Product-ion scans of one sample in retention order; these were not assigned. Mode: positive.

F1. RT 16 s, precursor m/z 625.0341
(477.9905, 5%)
(540.0071, 12%)
(622.0289, 100%)
(623.0316, 18%)

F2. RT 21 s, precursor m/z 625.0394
(540.0064, 13%)
(558.0167, 4%)
(622.0287, 100%)
(623.0311, 17%)

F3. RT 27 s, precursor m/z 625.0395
(477.9908, 4%)
(540.0076, 12%)
(622.0289, 100%)
(623.0319, 19%)

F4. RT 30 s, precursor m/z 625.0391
(477.9901, 4%)
(540.0068, 11%)
(622.0285, 100%)
(623.0310, 18%)

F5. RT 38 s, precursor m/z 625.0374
(477.9911, 5%)
(540.0076, 11%)
(558.0168, 4%)
(622.0287, 100%)
(623.0322, 18%)

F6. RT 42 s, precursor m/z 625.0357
(477.9909, 4%)
(540.0069, 12%)
(622.0289, 100%)
(623.0321, 17%)

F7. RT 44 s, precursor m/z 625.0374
(477.9897, 5%)
(540.0070, 12%)
(622.0293, 100%)
(623.0326, 17%)

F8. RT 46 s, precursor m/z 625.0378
(477.9905, 5%)
(540.0068, 12%)
(622.0292, 100%)
(623.0319, 18%)

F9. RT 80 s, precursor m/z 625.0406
(477.9904, 5%)
(540.0062, 13%)
(558.0159, 4%)
(622.0286, 100%)
(623.0317, 18%)

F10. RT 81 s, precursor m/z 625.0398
(477.9894, 5%)
(540.0065, 13%)
(558.0187, 4%)
(622.0286, 100%)
(623.0312, 18%)

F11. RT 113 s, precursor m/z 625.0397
(540.0071, 12%)
(622.0290, 100%)
(623.0323, 17%)

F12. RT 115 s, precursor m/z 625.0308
(477.9915, 5%)
(540.0065, 12%)
(622.0287, 100%)
(623.0317, 18%)

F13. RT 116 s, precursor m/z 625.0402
(477.9887, 5%)
(540.0067, 13%)
(558.0170, 4%)
(622.0289, 100%)
(623.0310, 17%)

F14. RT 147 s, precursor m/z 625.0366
(477.9901, 4%)
(540.0069, 10%)
(622.0286, 100%)
(623.0317, 18%)

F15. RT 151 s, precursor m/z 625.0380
(477.9910, 4%)
(540.0074, 11%)
(558.0166, 4%)
(622.0291, 100%)
(623.0322, 17%)

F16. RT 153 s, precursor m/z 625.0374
(477.9904, 4%)
(540.0074, 12%)
(558.0168, 4%)
(622.0290, 100%)
(623.0323, 17%)

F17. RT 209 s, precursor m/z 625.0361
(477.9912, 4%)
(540.0078, 12%)
(558.0172, 4%)
(622.0292, 100%)
(623.0330, 18%)

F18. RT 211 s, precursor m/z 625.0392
(477.9922, 4%)
(540.0070, 12%)
(622.0287, 100%)
(623.0322, 19%)

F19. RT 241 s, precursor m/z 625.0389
(477.9904, 5%)
(540.0063, 13%)
(622.0289, 100%)
(623.0319, 19%)

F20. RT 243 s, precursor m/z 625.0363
(540.0066, 12%)
(558.0175, 5%)
(622.0288, 100%)
(623.0325, 17%)

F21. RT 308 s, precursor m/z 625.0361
(477.9917, 5%)
(540.0073, 13%)
(622.0284, 100%)
(623.0315, 18%)

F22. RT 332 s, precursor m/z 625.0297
(477.9919, 4%)
(540.0077, 12%)
(622.0288, 100%)
(623.0319, 17%)

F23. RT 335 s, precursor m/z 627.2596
(185.1286, 6%)
(477.9978, 6%)
(542.0159, 7%)
(560.0400, 4%)
(567.2420, 9%)
(623.0464, 5%)
(624.0352, 100%)
(625.0351, 22%)

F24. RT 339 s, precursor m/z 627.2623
(394.9806, 6%)
(447.2021, 4%)
(541.0031, 6%)
(542.0078, 16%)
(567.2382, 9%)
(623.0405, 5%)
(624.0336, 100%)
(625.0355, 27%)
(627.2632, 10%)

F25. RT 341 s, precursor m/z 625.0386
(477.9910, 5%)
(540.0074, 12%)
(622.0291, 100%)
(623.0319, 18%)

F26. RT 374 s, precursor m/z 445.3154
(254.9368, 5%)
(445.3122, 100%)

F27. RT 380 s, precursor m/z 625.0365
(477.9915, 4%)
(540.0077, 12%)
(558.0172, 4%)
(622.0292, 100%)
(623.0317, 18%)

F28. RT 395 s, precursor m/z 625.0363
(477.9909, 4%)
(540.0075, 11%)
(622.0289, 100%)
(623.0323, 17%)

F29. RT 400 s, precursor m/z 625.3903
(477.9911, 5%)
(540.0063, 13%)
(558.0162, 4%)
(622.0287, 100%)
(623.0322, 27%)

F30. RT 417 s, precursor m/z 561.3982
(561.3973, 100%)

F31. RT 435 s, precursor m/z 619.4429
(269.9365, 4%)
(289.9446, 8%)
(290.9272, 7%)
(329.9600, 6%)
(331.9542, 12%)
(351.9605, 9%)
(353.9590, 6%)
(393.9726, 18%)
(413.9795, 15%)
(415.9731, 13%)
(455.9904, 22%)
(457.9838, 5%)
(475.9948, 22%)
(477.9910, 36%)
(540.0062, 100%)
(541.0114, 10%)
(558.0179, 30%)
(619.4396, 7%)

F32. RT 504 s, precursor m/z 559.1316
(223.0651, 3%)
(225.0537, 3%)
(227.0462, 4%)
(267.9967, 2%)
(268.9962, 2%)
(281.0534, 2%)
(283.0530, 2%)
(285.0106, 4%)
(286.0092, 3%)
(287.0108, 4%)
(299.0641, 3%)
(301.0604, 6%)
(355.0683, 3%)
(356.0710, 4%)
(357.0685, 8%)
(358.0681, 3%)
(361.0284, 2%)
(559.1320, 100%)

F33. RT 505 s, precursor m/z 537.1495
(73.0461, 15%)
(207.0320, 12%)
(223.0648, 63%)
(225.0438, 50%)
(267.0001, 27%)
(268.0020, 10%)
(268.9810, 11%)
(281.0517, 22%)
(285.0114, 82%)
(286.0101, 28%)
(287.0076, 15%)
(299.0619, 30%)
(300.0629, 11%)
(355.0712, 100%)
(356.0727, 32%)
(357.0716, 23%)
(358.0635, 10%)
(371.1010, 13%)

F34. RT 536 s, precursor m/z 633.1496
(223.0649, 5%)
(224.0691, 2%)
(225.0621, 5%)
(226.0460, 2%)
(281.0526, 2%)
(285.0103, 5%)
(286.0108, 3%)
(287.0095, 4%)
(299.0692, 3%)
(300.0690, 2%)
(301.0604, 4%)
(355.0709, 7%)
(356.0720, 5%)
(357.0699, 11%)
(358.0675, 3%)
(361.0293, 2%)
(373.1041, 2%)
(633.1501, 100%)

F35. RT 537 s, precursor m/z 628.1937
(73.0471, 9%)
(223.0655, 44%)
(224.0635, 14%)
(225.0460, 19%)
(267.0008, 22%)
(281.0543, 24%)
(285.0109, 31%)
(286.0092, 7%)
(299.0638, 40%)
(300.0649, 10%)
(341.0174, 12%)
(355.0720, 100%)
(356.0708, 37%)
(357.0683, 23%)
(359.0316, 20%)
(371.1010, 20%)
(372.1031, 7%)
(429.0888, 11%)

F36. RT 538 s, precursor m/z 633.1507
(223.0657, 6%)
(224.0679, 5%)
(225.0612, 3%)
(268.0022, 2%)
(268.9996, 3%)
(281.0493, 3%)
(285.0123, 4%)
(286.0121, 3%)
(287.0092, 4%)
(299.0681, 3%)
(301.0609, 6%)
(355.0730, 8%)
(356.0757, 5%)
(357.0648, 10%)
(358.0771, 3%)
(359.0352, 3%)
(361.0240, 3%)
(633.1503, 100%)

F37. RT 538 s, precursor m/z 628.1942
(223.0657, 63%)
(224.0687, 9%)
(225.0454, 28%)
(267.0008, 14%)
(281.0518, 20%)
(285.0111, 37%)
(286.0093, 10%)
(299.0642, 34%)
(300.0634, 11%)
(301.0586, 10%)
(341.0221, 9%)
(355.0708, 100%)
(356.0719, 29%)
(357.0702, 24%)
(359.0298, 20%)
(371.1034, 21%)
(372.1016, 11%)
(429.0912, 12%)

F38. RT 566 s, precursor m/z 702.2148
(149.0470, 10%)
(223.0634, 34%)
(225.0455, 14%)
(267.0010, 9%)
(281.0523, 22%)
(285.0110, 18%)
(297.0830, 11%)
(299.0629, 51%)
(300.0620, 11%)
(341.0210, 21%)
(355.0713, 100%)
(356.0705, 37%)
(357.0692, 28%)
(359.0323, 26%)
(360.0299, 11%)
(361.0266, 11%)
(371.0994, 22%)
(429.0890, 20%)

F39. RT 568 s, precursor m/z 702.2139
(223.0654, 49%)
(224.0679, 10%)
(225.0450, 17%)
(267.0016, 14%)
(281.0547, 22%)
(285.0108, 33%)
(297.0844, 10%)
(299.0638, 48%)
(300.0625, 12%)
(341.0183, 23%)
(355.0719, 100%)
(356.0711, 35%)
(357.0676, 30%)
(359.0297, 42%)
(360.0337, 14%)
(371.1029, 30%)
(429.0912, 19%)
(430.0885, 12%)

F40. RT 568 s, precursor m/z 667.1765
(73.0466, 10%)
(149.0452, 27%)
(167.0571, 23%)
(221.0853, 22%)
(225.0456, 38%)
(239.0971, 17%)
(281.0522, 13%)
(285.0098, 19%)
(299.0641, 12%)
(311.2964, 37%)
(341.0201, 49%)
(342.0249, 13%)
(343.0100, 11%)
(355.0707, 30%)
(359.0297, 100%)
(360.0291, 26%)
(361.0283, 11%)
(429.0878, 24%)

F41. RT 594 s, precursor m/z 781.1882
(223.0651, 9%)
(281.0521, 6%)
(285.0107, 8%)
(286.0144, 4%)
(299.0683, 8%)
(300.0635, 6%)
(301.0591, 5%)
(341.0179, 4%)
(355.0700, 17%)
(356.0698, 14%)
(357.0693, 13%)
(358.0677, 4%)
(359.0322, 5%)
(360.0318, 4%)
(361.0257, 6%)
(372.1055, 4%)
(373.1002, 5%)
(781.1877, 100%)

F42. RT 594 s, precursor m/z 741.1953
(147.0661, 15%)
(149.0456, 39%)
(167.0566, 31%)
(221.0853, 16%)
(225.0461, 19%)
(239.0964, 28%)
(281.0519, 57%)
(282.0545, 14%)
(299.0626, 100%)
(300.0645, 38%)
(301.0614, 15%)
(341.0180, 27%)
(344.9787, 17%)
(355.0699, 26%)
(359.0301, 66%)
(360.0300, 21%)
(415.0365, 32%)
(429.0888, 19%)

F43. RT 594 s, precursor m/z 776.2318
(223.0657, 30%)
(225.0454, 12%)
(267.0008, 13%)
(281.0522, 19%)
(285.0121, 25%)
(299.0634, 34%)
(341.0175, 14%)
(355.0716, 100%)
(356.0724, 32%)
(357.0691, 19%)
(359.0303, 28%)
(360.0321, 11%)
(371.1027, 30%)
(372.1024, 10%)
(373.0918, 8%)
(429.0889, 22%)
(430.0911, 9%)
(445.1219, 8%)

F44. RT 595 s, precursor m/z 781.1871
(223.0663, 6%)
(224.0661, 3%)
(281.0545, 5%)
(285.0114, 4%)
(299.0646, 7%)
(300.0645, 5%)
(301.0586, 4%)
(341.0190, 4%)
(355.0727, 16%)
(356.0682, 12%)
(357.0693, 14%)
(358.0674, 5%)
(359.0292, 6%)
(360.0314, 5%)
(361.0287, 5%)
(371.1023, 3%)
(373.0996, 5%)
(781.1873, 100%)

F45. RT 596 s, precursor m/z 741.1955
(147.0669, 18%)
(149.0453, 51%)
(167.0572, 24%)
(221.0859, 19%)
(225.0448, 19%)
(239.0958, 32%)
(281.0530, 62%)
(282.0519, 14%)
(299.0630, 100%)
(300.0638, 19%)
(301.0626, 15%)
(341.0196, 30%)
(344.9771, 17%)
(355.0731, 20%)
(359.0300, 50%)
(360.0300, 15%)
(415.0382, 30%)
(416.0393, 18%)

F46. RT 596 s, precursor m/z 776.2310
(149.0460, 13%)
(223.0653, 29%)
(225.0459, 12%)
(281.0525, 16%)
(285.0106, 21%)
(299.0638, 36%)
(300.0622, 11%)
(341.0202, 17%)
(355.0714, 100%)
(356.0716, 33%)
(357.0717, 20%)
(359.0287, 26%)
(360.0307, 9%)
(371.1039, 29%)
(372.0996, 10%)
(429.0893, 24%)
(430.0912, 10%)
(445.1199, 11%)

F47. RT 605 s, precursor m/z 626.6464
(190.9024, 4%)
(393.9727, 4%)
(394.9821, 5%)
(457.0054, 4%)
(478.9934, 6%)
(540.0051, 4%)
(541.0141, 15%)
(542.0079, 5%)
(559.0201, 7%)
(623.0334, 100%)
(624.0347, 65%)
(625.0381, 10%)

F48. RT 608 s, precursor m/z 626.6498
(190.9039, 5%)
(287.9522, 5%)
(394.9814, 4%)
(415.9729, 5%)
(478.9895, 5%)
(540.0043, 5%)
(541.0144, 19%)
(542.0131, 8%)
(623.0321, 100%)
(624.0369, 73%)
(625.0381, 7%)

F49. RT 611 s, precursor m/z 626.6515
(190.9034, 5%)
(413.9789, 4%)
(414.9784, 5%)
(456.9854, 4%)
(476.9998, 4%)
(477.9942, 7%)
(478.9898, 13%)
(540.0090, 6%)
(541.0107, 18%)
(559.0147, 6%)
(622.0190, 4%)
(623.0325, 100%)
(624.0330, 74%)
(625.0355, 11%)

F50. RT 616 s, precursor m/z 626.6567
(285.0131, 5%)
(476.9922, 4%)
(478.9919, 6%)
(540.0002, 4%)
(541.0066, 17%)
(542.0126, 9%)
(559.0244, 4%)
(622.0210, 4%)
(623.0311, 100%)
(624.0339, 65%)
(625.0367, 6%)

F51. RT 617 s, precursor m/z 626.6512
(478.9982, 5%)
(540.0057, 6%)
(541.0103, 14%)
(542.0133, 9%)
(559.0190, 5%)
(560.0164, 4%)
(622.0271, 6%)
(623.0302, 100%)
(624.0336, 72%)
(625.0356, 10%)

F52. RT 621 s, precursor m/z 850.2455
(223.0653, 22%)
(281.0520, 12%)
(285.0158, 12%)
(297.0849, 9%)
(299.0614, 23%)
(341.0175, 13%)
(355.0707, 100%)
(356.0694, 27%)
(357.0665, 21%)
(359.0306, 17%)
(360.0310, 8%)
(371.1035, 30%)
(372.1039, 16%)
(415.0354, 8%)
(429.0904, 14%)
(430.0913, 10%)
(431.0865, 10%)
(445.1221, 8%)

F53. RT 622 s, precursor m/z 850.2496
(223.0655, 27%)
(225.0462, 9%)
(281.0520, 14%)
(285.0107, 18%)
(299.0638, 32%)
(300.0652, 8%)
(341.0192, 12%)
(355.0711, 100%)
(356.0718, 35%)
(357.0700, 21%)
(359.0299, 33%)
(360.0289, 13%)
(371.1012, 34%)
(372.1049, 12%)
(373.0978, 6%)
(429.0909, 23%)
(430.0901, 12%)
(445.1184, 12%)

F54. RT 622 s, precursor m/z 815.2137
(147.0654, 9%)
(149.0466, 15%)
(167.0577, 16%)
(221.0842, 27%)
(225.0449, 15%)
(239.0952, 33%)
(240.0997, 14%)
(281.0514, 25%)
(285.0103, 18%)
(286.0128, 9%)
(299.0639, 53%)
(300.0619, 18%)
(344.9768, 10%)
(355.0707, 100%)
(356.0725, 32%)
(357.0677, 21%)
(359.0295, 25%)
(415.0385, 17%)

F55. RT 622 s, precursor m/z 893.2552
(149.0449, 10%)
(223.0656, 14%)
(225.0432, 9%)
(239.0974, 11%)
(281.0542, 18%)
(285.0132, 12%)
(299.0630, 25%)
(300.0635, 9%)
(341.0199, 15%)
(355.0712, 100%)
(356.0716, 29%)
(357.0699, 21%)
(359.0296, 23%)
(360.0309, 10%)
(371.1012, 21%)
(415.0389, 9%)
(429.0901, 24%)
(430.0902, 9%)

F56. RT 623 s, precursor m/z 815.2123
(147.0670, 10%)
(149.0455, 22%)
(167.0567, 10%)
(221.0848, 20%)
(225.0441, 13%)
(239.0963, 26%)
(267.0050, 8%)
(281.0523, 22%)
(282.0556, 7%)
(285.0100, 16%)
(299.0646, 43%)
(300.0656, 13%)
(355.0709, 100%)
(356.0720, 30%)
(357.0692, 17%)
(359.0302, 22%)
(415.0386, 13%)
(429.0844, 7%)

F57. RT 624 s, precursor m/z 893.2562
(149.0447, 12%)
(223.0655, 27%)
(239.0945, 14%)
(281.0515, 18%)
(285.0120, 17%)
(299.0647, 24%)
(341.0208, 16%)
(355.0714, 100%)
(356.0718, 41%)
(357.0694, 24%)
(359.0302, 31%)
(360.0305, 11%)
(371.1029, 27%)
(372.1020, 14%)
(415.0385, 14%)
(429.0883, 21%)
(430.0898, 12%)
(445.1213, 12%)

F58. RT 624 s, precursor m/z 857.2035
(190.9031, 14%)
(225.0563, 6%)
(266.9978, 4%)
(287.0059, 5%)
(301.0598, 8%)
(355.0674, 7%)
(356.0722, 8%)
(357.0702, 19%)
(358.0693, 11%)
(359.0515, 6%)
(360.0343, 4%)
(361.0260, 6%)
(372.1011, 7%)
(375.0968, 5%)
(431.0930, 7%)
(433.0779, 5%)
(855.2100, 100%)
(857.2063, 75%)

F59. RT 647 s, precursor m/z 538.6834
(223.0624, 8%)
(281.2951, 17%)
(282.2814, 100%)
(283.2861, 14%)
(285.0084, 6%)
(299.3065, 20%)
(318.7932, 16%)
(336.8038, 8%)
(337.8110, 5%)
(355.0721, 10%)
(357.0628, 5%)
(363.7895, 18%)
(364.7915, 5%)
(381.8036, 10%)
(408.7869, 8%)
(426.7987, 10%)
(453.7830, 8%)
(471.7903, 4%)

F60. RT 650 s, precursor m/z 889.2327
(147.0668, 16%)
(149.0452, 21%)
(167.0573, 19%)
(221.0846, 30%)
(225.0469, 31%)
(239.0951, 46%)
(281.0536, 21%)
(299.0626, 37%)
(341.0201, 57%)
(342.0201, 18%)
(355.0715, 100%)
(356.0720, 29%)
(357.0699, 19%)
(359.0298, 72%)
(360.0338, 26%)
(415.0368, 21%)
(429.0890, 63%)
(430.0891, 30%)

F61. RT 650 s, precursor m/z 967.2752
(149.0451, 10%)
(223.0668, 11%)
(239.0963, 11%)
(281.0547, 13%)
(285.0142, 11%)
(299.0632, 26%)
(341.0153, 16%)
(355.0706, 100%)
(356.0714, 34%)
(357.0693, 20%)
(359.0298, 36%)
(360.0331, 10%)
(371.1026, 41%)
(372.1018, 12%)
(429.0900, 45%)
(430.0905, 23%)
(431.0870, 11%)
(445.1190, 13%)

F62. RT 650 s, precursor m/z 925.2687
(223.0645, 14%)
(281.0540, 11%)
(285.0127, 16%)
(297.0889, 9%)
(299.0632, 32%)
(341.0196, 10%)
(355.0718, 100%)
(356.0723, 31%)
(357.0710, 19%)
(359.0303, 31%)
(371.1027, 54%)
(372.1061, 15%)
(373.0934, 14%)
(429.0894, 36%)
(430.0904, 16%)
(431.0906, 14%)
(445.1220, 13%)
(922.0151, 13%)

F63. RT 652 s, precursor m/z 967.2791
(149.0473, 10%)
(221.0867, 10%)
(223.0653, 15%)
(239.0973, 11%)
(281.0508, 13%)
(299.0635, 17%)
(341.0169, 16%)
(355.0716, 100%)
(356.0729, 28%)
(357.0676, 22%)
(359.0291, 33%)
(360.0302, 15%)
(371.1002, 24%)
(415.0367, 11%)
(429.0858, 48%)
(430.0895, 13%)
(431.0880, 14%)
(445.1177, 14%)

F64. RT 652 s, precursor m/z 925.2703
(223.0659, 13%)
(281.0545, 14%)
(297.0847, 11%)
(299.0640, 22%)
(341.0201, 13%)
(355.0708, 100%)
(356.0721, 26%)
(357.0686, 18%)
(358.0756, 9%)
(359.0320, 17%)
(361.0231, 8%)
(371.1027, 42%)
(372.1057, 10%)
(373.1006, 11%)
(429.0901, 29%)
(430.0905, 14%)
(445.1227, 11%)
(922.0050, 12%)

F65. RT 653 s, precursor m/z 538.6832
(223.0632, 9%)
(281.2966, 14%)
(282.2810, 100%)
(283.2846, 18%)
(285.0078, 11%)
(299.0681, 7%)
(299.3076, 14%)
(300.3066, 10%)
(318.7925, 20%)
(336.8044, 12%)
(343.8209, 9%)
(355.0698, 12%)
(363.7897, 14%)
(365.1730, 8%)
(381.8015, 10%)
(408.7881, 18%)
(426.7982, 9%)
(453.7840, 7%)

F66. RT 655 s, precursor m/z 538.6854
(223.0660, 15%)
(281.2924, 11%)
(282.2809, 100%)
(283.2839, 19%)
(285.0107, 11%)
(299.0634, 8%)
(299.3059, 21%)
(309.1096, 8%)
(318.7940, 23%)
(336.8063, 9%)
(354.8185, 10%)
(355.0771, 10%)
(356.0710, 9%)
(363.7924, 19%)
(381.7999, 15%)
(408.7860, 13%)
(453.7815, 12%)
(471.7938, 7%)

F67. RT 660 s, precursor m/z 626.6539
(190.9005, 4%)
(331.9542, 6%)
(393.9753, 8%)
(394.9753, 6%)
(478.9916, 8%)
(540.0012, 5%)
(541.0095, 14%)
(542.0097, 9%)
(623.0300, 100%)
(624.0356, 59%)
(625.0331, 8%)

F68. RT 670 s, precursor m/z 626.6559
(73.0472, 5%)
(190.9020, 7%)
(223.0632, 4%)
(355.0695, 6%)
(393.9722, 6%)
(415.9770, 5%)
(456.9994, 4%)
(476.9987, 5%)
(540.0056, 7%)
(541.0042, 9%)
(542.0073, 7%)
(559.0144, 7%)
(622.0289, 9%)
(623.0299, 100%)
(624.0316, 74%)
(625.0365, 14%)

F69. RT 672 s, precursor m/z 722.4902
(439.2088, 15%)
(440.2092, 4%)
(495.2668, 68%)
(496.2701, 26%)
(551.3292, 73%)
(552.3327, 35%)
(553.3375, 6%)
(607.3912, 71%)
(608.3981, 32%)
(609.4009, 7%)
(663.4527, 44%)
(664.4566, 23%)
(665.4625, 6%)
(685.4349, 100%)
(686.4371, 32%)

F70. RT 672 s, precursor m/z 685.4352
(190.9047, 1%)
(685.4354, 100%)

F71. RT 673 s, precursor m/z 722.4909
(439.2030, 11%)
(495.2674, 57%)
(496.2711, 15%)
(551.3293, 56%)
(552.3334, 20%)
(607.3907, 55%)
(608.3953, 25%)
(663.4526, 35%)
(664.4572, 16%)
(665.4615, 5%)
(685.4346, 100%)
(686.4396, 27%)

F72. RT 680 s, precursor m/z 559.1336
(559.1264, 22%)
(559.3757, 7%)
(559.4321, 10%)
(559.5194, 100%)

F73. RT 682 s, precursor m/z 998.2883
(223.0656, 8%)
(267.0031, 9%)
(281.0526, 13%)
(285.0111, 12%)
(299.0613, 19%)
(341.0179, 10%)
(355.0709, 100%)
(356.0728, 26%)
(357.0695, 12%)
(359.0273, 20%)
(371.1047, 39%)
(372.1026, 14%)
(373.0994, 10%)
(429.0928, 32%)
(430.0922, 13%)
(445.1235, 15%)
(446.1169, 8%)
(503.1034, 9%)

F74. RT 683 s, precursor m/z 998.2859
(149.0445, 7%)
(223.0632, 15%)
(267.0022, 6%)
(281.0544, 16%)
(299.0613, 27%)
(341.0216, 15%)
(355.0709, 100%)
(356.0714, 19%)
(357.0719, 23%)
(359.0299, 27%)
(360.0345, 9%)
(361.0305, 9%)
(371.1023, 29%)
(372.0967, 22%)
(373.0971, 14%)
(429.0907, 33%)
(445.1186, 14%)
(446.1188, 8%)

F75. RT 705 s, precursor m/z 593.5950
(309.3279, 23%)
(310.3137, 100%)
(311.3152, 21%)
(327.3398, 25%)
(328.3415, 12%)
(593.5930, 7%)

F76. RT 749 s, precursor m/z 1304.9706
(230.8918, 4%)
(622.0353, 9%)
(683.9606, 25%)
(684.9507, 5%)
(685.9419, 13%)
(701.9631, 100%)
(702.9591, 10%)
(703.9639, 36%)
(704.9595, 9%)
(711.9546, 17%)
(713.9447, 9%)
(1304.9806, 18%)

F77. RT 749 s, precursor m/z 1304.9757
(622.0297, 6%)
(681.9655, 8%)
(683.9530, 20%)
(684.9550, 7%)
(685.9382, 7%)
(701.9596, 100%)
(702.9692, 5%)
(703.9573, 32%)
(704.9789, 6%)
(711.9504, 20%)
(713.9521, 9%)
(1304.9623, 25%)

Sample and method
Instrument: maXis
Run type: blank
Study: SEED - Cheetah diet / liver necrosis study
